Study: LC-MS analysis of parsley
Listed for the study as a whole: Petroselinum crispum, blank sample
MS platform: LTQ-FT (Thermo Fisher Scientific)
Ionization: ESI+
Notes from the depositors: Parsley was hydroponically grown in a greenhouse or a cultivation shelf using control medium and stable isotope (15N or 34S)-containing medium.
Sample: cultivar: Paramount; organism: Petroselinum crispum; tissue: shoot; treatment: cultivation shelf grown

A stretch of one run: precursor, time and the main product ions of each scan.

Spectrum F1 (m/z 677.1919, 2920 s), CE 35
mz	int
663.0317	100
433.3841	97
659.5851	73
630.6549	66
647.4946	62
572.2569	48
485.0330	47
435.4930	44
646.6342	43
552.0106	41
616.3892	36
522.4339	32
508.4288	27
520.2883	24
432.0732	23
463.9130	20
422.1038	13
649.6993	13

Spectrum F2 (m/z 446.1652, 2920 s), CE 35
mz	int
205.0519	100
393.1093	65
247.0949	63
181.0745	62
289.0743	49
428.9066	20
248.0948	18
375.0458	17
271.0520	11
189.0446	11
266.0783	11
206.0718	9
411.0714	9
290.1672	9
394.1568	7
222.9630	7
231.0014	7
153.0397	7

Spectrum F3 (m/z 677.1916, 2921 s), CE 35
mz	int
659.2253	100
513.3493	62
649.3935	54
658.2170	50
514.8553	49
526.9520	47
659.8814	45
323.0214	39
579.3701	38
488.0976	33
569.0641	25
342.3894	22
645.4164	19
340.6745	19
333.4014	18

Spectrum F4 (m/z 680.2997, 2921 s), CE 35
mz	int
647.3826	100
522.2907	29
464.3007	13
490.2618	10
629.4935	8
508.1724	5
643.2983	5
401.3113	4
661.7027	4
648.4087	3
603.4720	3

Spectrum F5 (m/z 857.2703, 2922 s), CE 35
mz	int
731.2847	100
632.2365	89
771.6151	82
840.8105	58
663.3466	39
548.2186	37
696.3870	31
772.9334	30
814.1188	26
736.9536	23
521.5462	20
388.0941	19
815.8594	18
419.9324	17
653.9180	13
797.7134	13
401.9825	11
729.4907	10

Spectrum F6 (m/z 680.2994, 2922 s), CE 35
mz	int
647.2887	100
522.2306	27
629.2734	9
464.2803	9
490.3031	9
508.0938	8
648.3331	7
643.3847	7
401.2375	6
603.3654	5
611.3735	4
661.4087	4
619.3257	4

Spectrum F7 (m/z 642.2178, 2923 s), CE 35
mz	int
598.3026	100
434.2213	38
478.1964	10
252.2087	9
416.3108	6
234.1145	2
460.2017	2
204.0299	2

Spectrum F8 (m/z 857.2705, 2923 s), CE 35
mz	int
784.1944	100
697.2902	64
840.4282	53
673.1921	49
588.6816	40
312.1605	38
610.2489	36
726.3135	34
612.1526	24
724.5512	22
444.2952	21
551.1846	12
265.9690	11
658.6805	8

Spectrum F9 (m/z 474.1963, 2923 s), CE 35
mz	int
456.3163	100
247.1603	74
205.0904	71
285.1629	64
455.3275	43
445.4470	35
393.1070	34
289.1073	30
428.2262	21
375.1554	20
446.3929	20
309.1355	19
430.7660	17
444.2433	16
193.0957	15
294.2122	14
221.1268	12
343.0979	11

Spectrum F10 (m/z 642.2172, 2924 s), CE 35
mz	int
598.2036	100
434.2836	41
478.2578	10
252.1447	10
416.2963	5
204.0524	3
460.2002	2
234.2053	2
398.3099	2

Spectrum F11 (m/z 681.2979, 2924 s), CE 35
mz	int
301.1440	100
549.1769	50
286.1039	12
595.2490	6
463.1580	5
505.1611	3
648.4050	3

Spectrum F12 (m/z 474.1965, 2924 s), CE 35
mz	int
205.1443	100
247.1629	63
285.1357	58
446.3453	54
289.1535	54
181.0703	49
445.4135	29
393.1938	28
321.1402	26
294.1590	24
456.0680	24
455.1763	24
375.2098	24
429.0774	22
423.7950	20
428.2322	19
208.0472	16
238.2168	13

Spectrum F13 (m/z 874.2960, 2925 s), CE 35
mz	int
681.1531	100
533.2250	68
473.1609	50
778.0226	40
754.6351	40
857.2089	37

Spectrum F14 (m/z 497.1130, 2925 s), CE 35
mz	int
479.1849	100
453.2958	84
411.1937	60
448.3308	58
464.3683	55
341.1635	49
393.4018	45
327.1052	28
385.0241	26
478.0391	23
441.0684	22
467.0869	22
467.7065	21
424.9804	20
290.9511	20
312.2139	18
185.0876	17
409.0656	15

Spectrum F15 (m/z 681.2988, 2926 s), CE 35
mz	int
301.1195	100
549.2285	50
286.2088	10
595.1805	7
463.1375	6
648.3331	5
505.0996	3
258.1249	3

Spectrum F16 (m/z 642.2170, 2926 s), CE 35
mz	int
598.2072	100
434.2263	41
599.3090	26
478.2825	13
435.2818	10
252.1429	9
416.2350	5
460.2625	3
234.0318	2

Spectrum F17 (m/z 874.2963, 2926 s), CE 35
mz	int
841.2433	100
831.6547	43
815.4092	32

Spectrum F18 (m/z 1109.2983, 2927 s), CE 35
mz	int
1093.6063	100
1092.6812	61
1072.1946	25
669.4893	25
1037.6704	24
1051.7368	20
821.0836	15
573.5891	15
1003.5892	13
1056.1815	9
863.5010	8

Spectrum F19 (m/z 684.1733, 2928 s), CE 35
mz	int
301.0779	100
302.1219	95
551.1942	94
303.1465	80
550.3166	33
552.2800	25
549.3022	18
597.0954	14
304.1193	12
286.1854	11
287.1191	10
465.1246	8
288.1767	7
507.2034	6
464.1183	6
598.0999	4
259.1774	4
665.2267	3

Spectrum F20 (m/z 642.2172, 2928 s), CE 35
mz	int
598.2327	100
434.2269	43
599.3099	33
478.2233	12
435.2911	10
252.0811	10
416.1790	5
479.3001	2
204.0173	2
460.2487	2

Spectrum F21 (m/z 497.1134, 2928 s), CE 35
mz	int
469.1138	100
353.1833	91
319.2081	89
425.0468	77
335.2211	77
393.4286	73
341.2531	69
391.3319	61
451.3018	58
411.1974	52
270.1955	50
461.4259	37
415.2196	35
441.4677	32
394.3748	30
305.1785	30
303.0119	23
479.3106	19

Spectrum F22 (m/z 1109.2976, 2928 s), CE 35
mz	int
842.1003	100
1092.1479	77
981.4153	69
930.5491	40
647.3772	35
1069.6389	31
1072.2128	29
1066.1598	28
563.0007	28
333.2708	23
781.0903	22
428.3514	22
976.2625	22
508.2311	15
482.7051	15
317.2305	14
650.9982	13
1048.5366	12

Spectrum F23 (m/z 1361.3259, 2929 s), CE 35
mz	int
617.3473	100
1082.4299	55

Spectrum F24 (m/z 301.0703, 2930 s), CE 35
mz	int
286.0779	100
287.0824	13

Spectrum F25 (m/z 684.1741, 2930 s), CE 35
mz	int
301.1227	100
302.1682	90
551.1960	85
303.1428	81
550.1565	25
552.1441	23
597.1458	15
549.1291	14
304.1531	12
286.1053	11
287.0712	9
465.2054	6
288.1126	6
507.2870	5
596.1332	3
651.4086	3
464.2847	3
639.2571	3

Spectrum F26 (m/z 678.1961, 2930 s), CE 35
mz	int
645.5995	100
646.2144	98
649.4879	84
659.2269	83
663.0182	72
650.8105	55
660.4586	32
647.2776	30
437.2844	27
632.3710	15
252.1141	12

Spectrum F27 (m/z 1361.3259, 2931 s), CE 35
mz	int
1080.0610	100

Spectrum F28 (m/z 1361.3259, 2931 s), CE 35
mz	int
640.0885	100
708.1926	42

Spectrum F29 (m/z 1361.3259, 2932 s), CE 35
mz	int
1314.4380	100
1167.6233	53
991.0419	41
1160.7500	30
1330.2222	30

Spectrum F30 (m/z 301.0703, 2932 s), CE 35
mz	int
286.0735	100
287.1306	13
